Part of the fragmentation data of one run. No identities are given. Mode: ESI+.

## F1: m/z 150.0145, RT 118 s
(150.0146, 999)
(147.0556, 245)
(146.0289, 108)
(142.9659, 143)
(132.1015, 114)
(132.0428, 143)
(131.9328, 103)
(119.1108, 126)
(107.0167, 154)
(106.0837, 154)
(105.0334, 565)
(99.0056, 343)
(88.0133, 137)
(81.0696, 131)

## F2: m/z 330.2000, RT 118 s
(314.9181, 71)
(291.9706, 55)
(263.9013, 55)
(255.1408, 73)
(251.1045, 66)
(233.0174, 57)
(209.0724, 55)
(207.1269, 53)
(206.0373, 64)
(200.0867, 69)
(183.1506, 66)
(172.1028, 53)
(156.0757, 53)
(150.0614, 131)
(149.0600, 999)
(132.1013, 55)
(105.0316, 110)
(81.0669, 57)

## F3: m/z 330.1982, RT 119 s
(328.1970, 90)
(301.0811, 104)
(294.9975, 80)
(294.1551, 121)
(286.9321, 97)
(285.1496, 87)
(273.9770, 104)
(190.0280, 83)
(183.1527, 128)
(167.0663, 90)
(157.1047, 128)
(156.0805, 111)
(149.0596, 999)
(136.9276, 76)
(110.0691, 80)
(105.0302, 139)
(86.0895, 111)
(84.0796, 87)

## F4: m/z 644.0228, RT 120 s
(642.4942, 225)
(641.5182, 443)
(641.4772, 225)
(640.9968, 999)
(627.0421, 189)
(622.0290, 266)
(603.0135, 171)
(602.0280, 319)
(569.9959, 195)
(564.8850, 266)
(520.0229, 219)
(475.9771, 242)
(447.1774, 171)
(414.9800, 195)
(345.0277, 160)
(336.6748, 177)
(289.1083, 160)
(204.0887, 189)

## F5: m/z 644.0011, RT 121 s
(641.4932, 308)
(640.9917, 999)
(602.0194, 803)
(564.9190, 234)
(563.6761, 271)
(489.0817, 271)
(476.4731, 392)
(463.9779, 327)
(455.9912, 318)
(435.9832, 262)
(350.9551, 243)
(327.9735, 327)
(286.0458, 355)
(243.0173, 234)
(222.9617, 224)
(210.9139, 215)
(186.8344, 364)
(138.0549, 280)

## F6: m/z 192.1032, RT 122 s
(192.1046, 999)
(183.0178, 64)
(173.0034, 72)
(168.0399, 94)
(164.0710, 70)
(152.9521, 72)
(151.0755, 70)
(142.9797, 64)
(135.0434, 75)
(128.0211, 78)
(123.0562, 56)
(118.0524, 78)

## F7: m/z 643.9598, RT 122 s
(641.5153, 282)
(641.0157, 760)
(622.0185, 261)
(602.0295, 999)
(578.5213, 261)
(562.0078, 369)
(536.2287, 304)
(530.5029, 380)
(491.1213, 250)
(450.9002, 326)
(414.3673, 261)
(409.9795, 412)
(407.0523, 261)
(404.0413, 272)
(350.4293, 348)
(298.8123, 250)
(156.1104, 261)
(154.9440, 250)

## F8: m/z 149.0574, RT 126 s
(149.0594, 999)
(146.0319, 28)
(136.0313, 47)
(131.9991, 31)
(126.0387, 39)
(124.0270, 34)
(119.0478, 30)
(105.0324, 175)
(98.9881, 37)
(88.9536, 37)

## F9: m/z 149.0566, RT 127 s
(149.0599, 999)
(147.0660, 73)
(138.9586, 47)
(136.0236, 80)
(132.0017, 93)
(130.0054, 47)
(123.0526, 55)
(106.0370, 75)
(105.0334, 206)
(104.0502, 44)

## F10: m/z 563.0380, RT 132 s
(561.2025, 58)
(548.4474, 56)
(536.9901, 56)
(485.0469, 56)
(473.9276, 54)
(443.0752, 58)
(332.0791, 65)
(296.0045, 75)
(295.0029, 98)
(293.0132, 999)
(291.1140, 71)
(290.0096, 102)
(273.0374, 52)
(271.0348, 250)
(257.0464, 92)
(176.9770, 71)
(127.0368, 54)
(91.0555, 54)

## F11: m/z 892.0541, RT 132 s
(623.0336, 171)
(622.0303, 999)
(621.9512, 34)
(558.0165, 39)
(555.4297, 34)
(540.0023, 80)
(478.0021, 51)
(449.0829, 35)
(429.1556, 34)
(413.9892, 56)
(331.9518, 33)
(293.0094, 41)
(272.0329, 122)
(271.0335, 663)
(268.0547, 38)
(227.9864, 36)
(204.0876, 45)
(156.0128, 233)

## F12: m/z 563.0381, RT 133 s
(541.5033, 47)
(457.0538, 45)
(363.0133, 73)
(358.9835, 45)
(358.1933, 51)
(342.1904, 45)
(312.0170, 56)
(311.0224, 91)
(295.0060, 49)
(294.0146, 110)
(293.0142, 999)
(292.9728, 79)
(271.0341, 150)
(250.0543, 56)
(215.0198, 47)
(156.0003, 68)
(137.0001, 44)
(121.0654, 51)

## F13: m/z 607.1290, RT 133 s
(564.3142, 48)
(532.0799, 47)
(523.4041, 48)
(363.0215, 48)
(350.9632, 53)
(344.9993, 67)
(339.1004, 106)
(338.1069, 250)
(337.2007, 58)
(337.1045, 999)
(335.2284, 44)
(331.2214, 45)
(320.0460, 45)
(253.9957, 61)
(204.0867, 73)
(196.0568, 55)
(160.0662, 44)
(136.0370, 50)

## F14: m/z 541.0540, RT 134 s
(507.4915, 86)
(462.0208, 83)
(445.1112, 77)
(443.5274, 126)
(426.0208, 86)
(377.1524, 86)
(331.0172, 86)
(273.0236, 152)
(271.0303, 999)
(270.9483, 66)
(244.1190, 83)
(206.9889, 77)
(197.0076, 77)
(169.0574, 77)
(156.0096, 699)
(144.0618, 66)
(133.0676, 86)
(108.0482, 97)

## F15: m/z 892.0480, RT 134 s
(806.7272, 43)
(686.8731, 48)
(626.7568, 55)
(624.0226, 76)
(623.0320, 180)
(622.0262, 999)
(621.8425, 51)
(602.0434, 44)
(540.0078, 71)
(477.9870, 59)
(475.9981, 46)
(331.9560, 97)
(289.9482, 64)
(273.0496, 54)
(272.0337, 135)
(271.0298, 424)
(232.9196, 65)
(156.0075, 115)

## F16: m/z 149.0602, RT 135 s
(149.0594, 999)
(137.0422, 108)
(134.0364, 82)
(131.0715, 57)
(121.0249, 73)
(120.0816, 70)
(105.0308, 212)
(84.9618, 73)

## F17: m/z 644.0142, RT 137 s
(644.0096, 999)
(641.5034, 129)
(640.9913, 138)
(621.8516, 81)
(614.8773, 77)
(602.0405, 59)
(416.1455, 72)
(364.9496, 70)
(314.9601, 70)
(289.9399, 77)
(288.2865, 94)
(288.0695, 85)
(255.9779, 66)
(213.1306, 66)
(197.1059, 68)
(194.0186, 92)
(152.9774, 68)
(140.0710, 64)

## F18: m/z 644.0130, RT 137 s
(644.0098, 999)
(641.4213, 36)
(631.3306, 42)
(624.0471, 39)
(602.0206, 154)
(582.0237, 59)
(549.7273, 33)
(547.5531, 42)
(541.4421, 39)
(534.8505, 33)
(520.0063, 36)
(509.0262, 50)
(455.9910, 41)
(419.1824, 40)
(362.0773, 33)
(321.9184, 51)
(301.0903, 34)
(186.0770, 62)

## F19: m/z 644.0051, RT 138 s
(644.0090, 999)
(641.0073, 145)
(603.0039, 45)
(602.0290, 121)
(600.7606, 35)
(562.5681, 34)
(522.0259, 34)
(452.1596, 34)
(415.1768, 34)
(334.9332, 42)
(332.9380, 35)
(316.0420, 37)
(273.1342, 42)
(260.0965, 35)
(246.9295, 35)
(222.9374, 33)
(149.0621, 33)
(138.0519, 57)

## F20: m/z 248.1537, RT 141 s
(248.1528, 999)
(231.1329, 58)
(229.2048, 361)
(227.1439, 61)
(226.1057, 121)
(225.0908, 742)
(224.7419, 42)
(212.1801, 43)
(210.0746, 68)
(207.0863, 38)
(205.1748, 38)
(155.1180, 222)
(129.1408, 53)
(119.0479, 141)
(115.0514, 38)
(107.0929, 43)
(105.0707, 36)
(84.0840, 51)

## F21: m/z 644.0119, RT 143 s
(644.0113, 999)
(641.9971, 30)
(641.5129, 107)
(641.4495, 30)
(641.0256, 51)
(640.9995, 46)
(617.9669, 29)
(602.0139, 58)
(601.9777, 30)
(597.0771, 37)
(582.0566, 32)
(562.0121, 27)
(516.1040, 32)
(415.9416, 29)
(393.9590, 34)
(364.0450, 38)
(226.9092, 33)
(204.0771, 38)

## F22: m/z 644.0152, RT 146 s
(644.0104, 999)
(641.4995, 41)
(640.9967, 313)
(602.0217, 66)
(579.5905, 37)
(525.2526, 43)
(496.3068, 44)
(464.9940, 65)
(420.1097, 41)
(400.8717, 41)
(371.0771, 39)
(362.9208, 54)
(337.1066, 47)
(312.0995, 61)
(298.1707, 37)
(246.9044, 41)
(237.0636, 37)
(187.9339, 37)

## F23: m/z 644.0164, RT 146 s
(644.0081, 999)
(641.0450, 49)
(641.0033, 118)
(640.9326, 40)
(602.0187, 107)
(555.1125, 35)
(521.9857, 52)
(518.0059, 50)
(505.4984, 49)
(497.8610, 36)
(448.9677, 37)
(445.1576, 43)
(435.9153, 46)
(428.9326, 36)
(369.1109, 63)
(329.1584, 40)
(262.8621, 33)
(161.0579, 49)

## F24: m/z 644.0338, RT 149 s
(641.4883, 483)
(641.0112, 999)
(622.0267, 616)
(602.0186, 500)
(593.0231, 400)
(562.0018, 649)
(440.9618, 416)
(408.9893, 400)
(402.7203, 450)
(362.7985, 483)
(330.1276, 466)
(307.8917, 533)
(256.8628, 433)
(213.1216, 383)
(203.0846, 633)
(202.0279, 383)
(165.1042, 416)
(126.0585, 616)

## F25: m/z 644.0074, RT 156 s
(644.0106, 999)
(642.0240, 35)
(641.0059, 170)
(640.8834, 39)
(627.3158, 39)
(626.2919, 41)
(622.0421, 42)
(603.9594, 35)
(603.0133, 49)
(602.0308, 95)
(577.0831, 38)
(546.2237, 35)
(522.2163, 37)
(413.1381, 34)
(308.6785, 54)
(302.9883, 53)
(213.1286, 48)
(171.9532, 41)

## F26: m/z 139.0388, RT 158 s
(139.0394, 999)
(126.9715, 61)
(126.9292, 96)
(124.1297, 51)
(114.9726, 51)
(98.0702, 67)
(95.0838, 77)

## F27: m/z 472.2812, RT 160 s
(472.2766, 999)
(445.1440, 93)
(431.2479, 134)
(425.0247, 115)
(412.0358, 102)
(389.7194, 105)
(378.0731, 115)
(294.2138, 204)
(277.1971, 134)
(273.0572, 102)
(250.0918, 89)
(236.1307, 201)
(235.1534, 112)
(207.1291, 96)
(206.1185, 326)
(205.1335, 89)
(198.9405, 89)
(133.1073, 89)

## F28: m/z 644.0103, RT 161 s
(644.0085, 999)
(642.0253, 55)
(641.0059, 125)
(622.0343, 160)
(602.0289, 170)
(586.1024, 62)
(528.6296, 57)
(508.8628, 53)
(463.5388, 51)
(416.9578, 68)
(335.0607, 78)
(332.0439, 57)
(261.9374, 62)
(246.9206, 57)
(225.9271, 55)
(225.1581, 55)
(208.0607, 57)
(127.0886, 59)

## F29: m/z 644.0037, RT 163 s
(644.0123, 999)
(641.5053, 43)
(641.3643, 41)
(641.0007, 108)
(603.0380, 25)
(602.0157, 53)
(570.2103, 20)
(515.8766, 24)
(484.2894, 20)
(482.1863, 20)
(458.6770, 21)
(428.9625, 22)
(423.0946, 22)
(391.9642, 25)
(333.9897, 22)
(278.3459, 33)
(246.2097, 30)
(149.0632, 33)

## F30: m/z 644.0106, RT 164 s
(644.0118, 999)
(642.2185, 73)
(641.5071, 81)
(641.0083, 234)
(603.1548, 51)
(602.0445, 144)
(561.0563, 77)
(560.9698, 57)
(540.0128, 89)
(539.4505, 49)
(537.2936, 55)
(518.7094, 69)
(442.0979, 51)
(350.8268, 83)
(333.1279, 75)
(327.0090, 65)
(162.0453, 51)
(77.0481, 55)

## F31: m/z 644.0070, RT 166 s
(644.0143, 999)
(641.5040, 121)
(640.9990, 148)
(602.0240, 58)
(533.0870, 48)
(528.6475, 58)
(518.9885, 58)
(515.0259, 44)
(496.0341, 58)
(484.1843, 46)
(465.0855, 53)
(440.1286, 48)
(434.8605, 48)
(428.1985, 46)
(421.2415, 44)
(340.1343, 44)
(332.9363, 46)
(304.9107, 44)

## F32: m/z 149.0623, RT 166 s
(132.1001, 233)
(131.9754, 287)
(130.0079, 383)
(127.0028, 246)
(122.0167, 794)
(105.0352, 999)
(91.0560, 260)

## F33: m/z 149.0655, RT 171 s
(133.9827, 159)
(132.1049, 196)
(130.0872, 289)
(105.0350, 999)
(102.0575, 215)
(95.0814, 299)
(88.0782, 205)

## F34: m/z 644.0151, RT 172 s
(644.0097, 999)
(641.0084, 250)
(604.0240, 53)
(540.0069, 53)
(516.9417, 75)
(499.9861, 55)
(497.9316, 47)
(495.0578, 44)
(478.0021, 45)
(466.4112, 67)
(373.1711, 55)
(361.0543, 48)
(353.9422, 47)
(298.9486, 45)
(286.0161, 56)
(241.9979, 47)
(216.9370, 61)
(201.1228, 52)

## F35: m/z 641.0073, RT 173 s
(641.0096, 999)
(631.8190, 318)
(620.1196, 329)
(602.0222, 693)
(582.0139, 420)
(573.0806, 329)
(564.5089, 318)
(557.0364, 340)
(528.9253, 386)
(486.9047, 431)
(486.0057, 329)
(409.0647, 443)
(331.9532, 318)
(286.0500, 340)
(274.9410, 340)
(272.0658, 329)
(261.1580, 329)
(227.1454, 318)

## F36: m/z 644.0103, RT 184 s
(644.0116, 999)
(641.9971, 36)
(641.0084, 171)
(602.0426, 63)
(602.0026, 63)
(541.4902, 39)
(530.0582, 48)
(468.1993, 38)
(435.0991, 35)
(378.0424, 39)
(364.1052, 44)
(358.0511, 36)
(357.8825, 38)
(332.8945, 40)
(289.9424, 65)
(259.0199, 48)
(239.0890, 38)
(140.0700, 36)

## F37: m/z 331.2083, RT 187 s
(331.2094, 618)
(329.1940, 253)
(326.9460, 67)
(324.9901, 53)
(313.2019, 61)
(255.0376, 61)
(245.9879, 75)
(208.0821, 67)
(207.1187, 69)
(198.0232, 72)
(195.0584, 59)
(190.0144, 53)
(169.0774, 51)
(151.0280, 69)
(150.0628, 75)
(149.1355, 67)
(149.0608, 999)
(136.0707, 85)

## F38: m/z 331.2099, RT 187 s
(331.2108, 999)
(329.1951, 109)
(323.2380, 64)
(313.1767, 38)
(313.1207, 40)
(306.1508, 50)
(294.9631, 38)
(283.0809, 55)
(249.9610, 50)
(239.0224, 36)
(203.9523, 38)
(191.1059, 66)
(182.0798, 40)
(178.8881, 38)
(150.0661, 67)
(149.0592, 630)
(130.0243, 45)
(91.0514, 47)

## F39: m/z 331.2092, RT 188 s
(331.2086, 999)
(329.1926, 93)
(323.9806, 29)
(310.1129, 31)
(301.1475, 26)
(288.7231, 33)
(271.1211, 31)
(258.1165, 29)
(255.0256, 29)
(166.0361, 26)
(165.1115, 45)
(163.0322, 38)
(150.0679, 32)
(149.0593, 701)
(120.0805, 27)
(104.1035, 31)
(86.0949, 33)
(84.0641, 31)

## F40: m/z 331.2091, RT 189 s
(331.2100, 999)
(329.2023, 87)
(314.9439, 21)
(307.0627, 21)
(297.9475, 24)
(292.0308, 22)
(279.1863, 20)
(269.0312, 26)
(263.0932, 20)
(261.1623, 19)
(253.0815, 23)
(245.0651, 19)
(196.0392, 23)
(183.1378, 21)
(174.0840, 20)
(155.0964, 20)
(149.0593, 342)
(131.0076, 19)

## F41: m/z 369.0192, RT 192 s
(365.9720, 682)
(362.8296, 707)
(359.9982, 999)
(357.7222, 877)
(349.0093, 658)
(346.0309, 658)
(341.3462, 779)
(329.9603, 707)
(294.1260, 779)
(291.9535, 901)
(289.9967, 634)
(264.9688, 779)
(264.9274, 877)
(229.9304, 682)
(203.9958, 682)
(148.1200, 658)
(143.0836, 779)
(120.9768, 731)

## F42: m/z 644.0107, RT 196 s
(644.0097, 999)
(640.9954, 84)
(640.5052, 48)
(622.0364, 45)
(610.3902, 48)
(601.9075, 42)
(542.4725, 39)
(530.5775, 47)
(527.3024, 38)
(520.0029, 39)
(507.8790, 50)
(430.0186, 50)
(410.0382, 38)
(341.9497, 42)
(329.1571, 54)
(297.1339, 45)
(294.8587, 39)
(215.1060, 42)

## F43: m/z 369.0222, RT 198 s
(367.1499, 599)
(360.0444, 799)
(360.0050, 599)
(338.9970, 739)
(321.0381, 639)
(304.1246, 739)
(301.0566, 579)
(293.1076, 999)
(276.9942, 619)
(269.9406, 939)
(262.2303, 579)
(247.9394, 739)
(247.8612, 859)
(243.9364, 599)
(179.1060, 619)
(176.0403, 659)
(133.1019, 819)
(123.0752, 719)

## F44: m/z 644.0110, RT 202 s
(644.0115, 999)
(642.0042, 50)
(641.5081, 41)
(641.0132, 129)
(622.0347, 51)
(616.6251, 22)
(561.1516, 22)
(539.8466, 26)
(505.8730, 24)
(489.9257, 28)
(482.2712, 22)
(460.6761, 38)
(443.0967, 24)
(430.4881, 27)
(342.1778, 23)
(331.0938, 26)
(271.0247, 23)
(206.9997, 27)

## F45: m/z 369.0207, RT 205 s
(367.2102, 775)
(360.0108, 816)
(349.0086, 999)
(348.6856, 693)
(348.0061, 795)
(342.0822, 734)
(328.6973, 938)
(328.6650, 673)
(308.1480, 652)
(247.9368, 816)
(243.9309, 632)
(229.9663, 714)
(225.9478, 612)
(213.9701, 652)
(210.9203, 856)
(197.0614, 632)
(162.1363, 612)
(86.0964, 693)

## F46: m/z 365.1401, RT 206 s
(365.1396, 999)
(363.2094, 78)
(363.1737, 92)
(337.2110, 92)
(323.0786, 97)
(314.0088, 92)
(312.0414, 70)
(310.8969, 83)
(306.0214, 81)
(301.1219, 89)
(285.1005, 67)
(281.0816, 81)
(279.1277, 92)
(271.0914, 67)
(251.9352, 114)
(167.1140, 75)
(154.9437, 81)
(151.0751, 67)

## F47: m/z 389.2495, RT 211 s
(389.2503, 999)
(378.1264, 70)
(360.0106, 81)
(357.2083, 126)
(343.0434, 75)
(340.9843, 75)
(297.9957, 67)
(269.1531, 87)
(266.1348, 114)
(265.0800, 67)
(248.9805, 84)
(223.2022, 67)
(214.9120, 67)
(211.9668, 75)
(193.0501, 73)
(189.0034, 75)
(169.0882, 73)
(116.9835, 67)

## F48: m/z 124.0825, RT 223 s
(124.0864, 999)
(105.9390, 102)
(93.0259, 54)
(90.9888, 78)
(84.9613, 78)
(84.0459, 75)
(83.0531, 54)

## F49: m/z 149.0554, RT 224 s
(145.0386, 216)
(132.0026, 224)
(131.0508, 144)
(128.0286, 312)
(117.9363, 192)
(105.0634, 232)
(105.0318, 999)

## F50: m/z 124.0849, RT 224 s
(124.0859, 999)
(113.9635, 51)
(107.0592, 54)
(84.0794, 61)
(78.0350, 64)

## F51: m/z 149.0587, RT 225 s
(149.0621, 999)
(132.0079, 77)
(130.0855, 91)
(124.9906, 68)
(105.0359, 233)
(88.0113, 62)

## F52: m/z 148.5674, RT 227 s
(136.0419, 361)
(130.0826, 403)
(105.0307, 999)
(90.9021, 143)
(77.0369, 185)

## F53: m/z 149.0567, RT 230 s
(149.0599, 999)
(131.9997, 55)
(131.0934, 33)
(130.9875, 35)
(121.0290, 37)
(106.0361, 47)
(105.0308, 142)
(77.0386, 35)

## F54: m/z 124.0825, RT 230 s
(106.0655, 999)
(97.0072, 531)
(84.9576, 905)

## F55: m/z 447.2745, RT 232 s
(447.2743, 999)
(445.2211, 77)
(429.0734, 112)
(414.9916, 106)
(414.3007, 96)
(384.1246, 93)
(372.2519, 80)
(371.1201, 84)
(357.4063, 77)
(349.2361, 84)
(237.0652, 125)
(231.9949, 87)
(193.0267, 90)
(173.0261, 74)
(164.9573, 84)
(157.0472, 93)
(136.0596, 93)
(121.0990, 74)

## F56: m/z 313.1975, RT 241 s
(313.1972, 219)
(309.1324, 52)
(290.9189, 60)
(263.9018, 50)
(261.8955, 55)
(254.1393, 74)
(249.1134, 72)
(247.0893, 60)
(233.0578, 52)
(219.0207, 64)
(200.9575, 57)
(180.0482, 57)
(151.0105, 72)
(149.0596, 999)
(143.0363, 50)
(105.0328, 69)
(102.0662, 83)
(84.9579, 76)

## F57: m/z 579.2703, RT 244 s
(527.3159, 145)
(491.1696, 91)
(485.2339, 98)
(458.9963, 98)
(455.1926, 442)
(454.1901, 999)
(436.1740, 132)
(339.0401, 88)
(316.1278, 182)
(291.1699, 287)
(289.1054, 489)
(272.0973, 236)
(271.0969, 122)
(270.1683, 101)
(219.9921, 98)
(166.0862, 172)
(151.0392, 138)
(114.9263, 88)

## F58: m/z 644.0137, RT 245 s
(644.0133, 999)
(556.1230, 67)
(494.9447, 60)
(486.7433, 67)
(483.1848, 62)
(453.2278, 65)
(435.0992, 60)
(419.9452, 65)
(375.0305, 80)
(371.0854, 60)
(337.0780, 60)
(292.1505, 67)
(281.0749, 62)
(275.0623, 62)
(245.0989, 78)
(218.9680, 73)
(184.0564, 71)
(132.0908, 62)

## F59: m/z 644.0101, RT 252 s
(644.0106, 999)
(641.4820, 77)
(641.0105, 185)
(598.8981, 91)
(581.6841, 85)
(568.0127, 80)
(560.9985, 71)
(504.8661, 71)
(428.0072, 71)
(409.3523, 77)
(388.9955, 71)
(382.1207, 83)
(363.0523, 74)
(337.1223, 94)
(261.0327, 71)
(244.9324, 91)
(210.0130, 77)
(191.1146, 85)

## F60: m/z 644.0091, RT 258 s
(644.0117, 999)
(641.7863, 78)
(641.5190, 78)
(641.2114, 56)
(640.9960, 164)
(586.5685, 56)
(579.0886, 83)
(539.6685, 61)
(503.1284, 73)
(478.9913, 54)
(423.8219, 54)
(407.0413, 54)
(396.9726, 61)
(291.0876, 66)
(281.9150, 56)
(223.0579, 59)
(202.0874, 88)
(100.9492, 56)

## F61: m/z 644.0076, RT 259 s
(644.0089, 999)
(640.7022, 66)
(602.0464, 110)
(588.9819, 61)
(570.0206, 61)
(543.2873, 64)
(535.9286, 57)
(504.3952, 70)
(494.7663, 61)
(439.2715, 57)
(417.7579, 61)
(362.1963, 64)
(344.2016, 59)
(334.9224, 72)
(324.0592, 64)
(268.0258, 101)
(159.0089, 59)
(112.9977, 77)

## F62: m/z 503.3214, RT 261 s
(503.3176, 999)
(500.1947, 174)
(486.2181, 80)
(482.5632, 87)
(455.1335, 97)
(429.2730, 74)
(387.1978, 101)
(357.2817, 84)
(355.9505, 67)
(316.9827, 97)
(315.0116, 104)
(276.9547, 124)
(274.1850, 74)
(246.9258, 80)
(246.1766, 70)
(198.1454, 90)
(133.0679, 90)
(121.9802, 77)

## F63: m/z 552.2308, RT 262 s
(530.2241, 287)
(529.2130, 999)
(529.0792, 66)
(512.2079, 140)
(511.2057, 371)
(493.1940, 180)
(449.2519, 117)
(431.2431, 237)
(414.2342, 114)
(413.2366, 389)
(411.2251, 81)
(397.2394, 89)
(396.2282, 92)
(395.2279, 237)
(348.0475, 87)
(285.1111, 63)
(193.2267, 59)
(89.0591, 58)

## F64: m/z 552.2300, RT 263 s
(552.2313, 95)
(531.2222, 128)
(530.2137, 219)
(529.2134, 999)
(512.2134, 69)
(511.2005, 258)
(502.1119, 57)
(493.2009, 227)
(433.2289, 67)
(432.2513, 108)
(431.2437, 334)
(414.2442, 100)
(413.2371, 424)
(396.2349, 61)
(395.2228, 314)
(395.0319, 61)
(251.0952, 128)
(161.1349, 57)

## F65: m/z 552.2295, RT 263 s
(547.2227, 72)
(531.2164, 160)
(530.2181, 416)
(529.2136, 999)
(512.2073, 79)
(511.2041, 517)
(494.2051, 79)
(493.1884, 186)
(449.2557, 129)
(431.2503, 200)
(414.2326, 142)
(413.2384, 574)
(396.2321, 129)
(395.2293, 315)
(269.1071, 116)
(251.0951, 112)
(225.0853, 75)
(98.9831, 74)

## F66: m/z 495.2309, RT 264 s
(488.2315, 69)
(445.5079, 77)
(423.0245, 82)
(416.3356, 92)
(416.2740, 74)
(402.3843, 113)
(399.2786, 139)
(398.2685, 247)
(397.2748, 999)
(396.4839, 100)
(392.3105, 82)
(379.2765, 90)
(344.1269, 69)
(210.0129, 72)
(207.0249, 77)
(199.9958, 69)
(176.0659, 72)
(123.0426, 77)

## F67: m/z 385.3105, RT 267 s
(385.3128, 999)
(383.2712, 197)
(367.2934, 135)
(350.2863, 114)
(349.2856, 215)
(337.2018, 138)
(323.2780, 185)
(253.1917, 111)
(241.1960, 126)
(213.1646, 224)
(199.1486, 114)
(185.1324, 129)
(173.1309, 123)
(159.1208, 126)
(147.1158, 159)
(145.1009, 236)
(129.0901, 188)
(121.1015, 108)

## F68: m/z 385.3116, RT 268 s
(385.3151, 999)
(383.2543, 105)
(367.3002, 81)
(367.2654, 86)
(350.3211, 81)
(342.0154, 81)
(267.1796, 83)
(239.1805, 91)
(198.1030, 86)
(181.0860, 81)
(173.1282, 97)
(163.1470, 89)
(159.1174, 83)
(147.1209, 78)
(131.0883, 81)
(119.0921, 118)
(107.0905, 99)
(83.0490, 81)

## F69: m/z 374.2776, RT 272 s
(374.2784, 96)
(357.2720, 32)
(356.2677, 305)
(355.2642, 999)
(337.2523, 54)
(254.2042, 52)
(247.1707, 28)
(245.1544, 68)
(239.1807, 85)
(227.1803, 46)
(213.1644, 58)
(199.1484, 42)
(185.1330, 35)
(171.1184, 34)
(159.1179, 57)
(145.1019, 51)
(131.0864, 38)
(119.0862, 35)

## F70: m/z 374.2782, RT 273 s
(374.2775, 105)
(356.2683, 309)
(355.2643, 999)
(337.2533, 69)
(255.2069, 37)
(254.2034, 73)
(245.1560, 72)
(239.1787, 68)
(227.1803, 52)
(213.1646, 74)
(199.1494, 58)
(185.1321, 43)
(171.1153, 36)
(159.1173, 86)
(147.1169, 32)
(145.1028, 52)
(133.1000, 46)
(119.0860, 33)

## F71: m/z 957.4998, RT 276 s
(812.4772, 193)
(811.4446, 176)
(637.4202, 159)
(635.4090, 215)
(617.3967, 137)
(599.3880, 349)
(442.3713, 399)
(441.3698, 999)
(423.3655, 818)
(405.3720, 204)
(269.2217, 167)
(207.1791, 137)
(203.1785, 170)
(201.1623, 206)
(175.1453, 173)
(163.1456, 134)
(159.0272, 220)
(141.0176, 553)

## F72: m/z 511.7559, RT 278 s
(511.7502, 39)
(502.2480, 38)
(501.7518, 77)
(501.2536, 157)
(500.7479, 442)
(500.2459, 999)
(491.2393, 75)
(482.0929, 46)
(481.0848, 166)
(425.1037, 37)
(335.0273, 100)
(311.0291, 37)
(280.0650, 46)
(279.0407, 165)
(219.0170, 85)
(185.0145, 37)
(161.1331, 46)
(107.0882, 36)

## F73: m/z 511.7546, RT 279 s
(511.7530, 55)
(501.2516, 158)
(500.7484, 549)
(500.2468, 999)
(491.7448, 68)
(491.2430, 86)
(481.0891, 124)
(425.1023, 54)
(335.0314, 38)
(293.0305, 42)
(279.0422, 115)
(271.0581, 39)
(219.0048, 35)
(215.1806, 55)
(188.9996, 45)
(170.9946, 49)
(133.1040, 54)
(107.0866, 37)

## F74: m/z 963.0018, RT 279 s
(963.0046, 261)
(835.4161, 149)
(663.4096, 164)
(508.1355, 555)
(507.1326, 999)
(489.1194, 171)
(446.1346, 164)
(445.1331, 794)
(441.3773, 136)
(427.1171, 239)
(424.3694, 248)
(423.3615, 158)
(415.1224, 397)
(379.0818, 183)
(361.0777, 143)
(339.1626, 149)
(331.1008, 785)
(217.0325, 136)

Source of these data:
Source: Homo sapiens
Acquired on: impact
Time: day 2
Material: feces
Clinical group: healthy
Method: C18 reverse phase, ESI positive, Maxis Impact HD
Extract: ethanol-water (9:1)
Title: Malawi Legume Study
Repository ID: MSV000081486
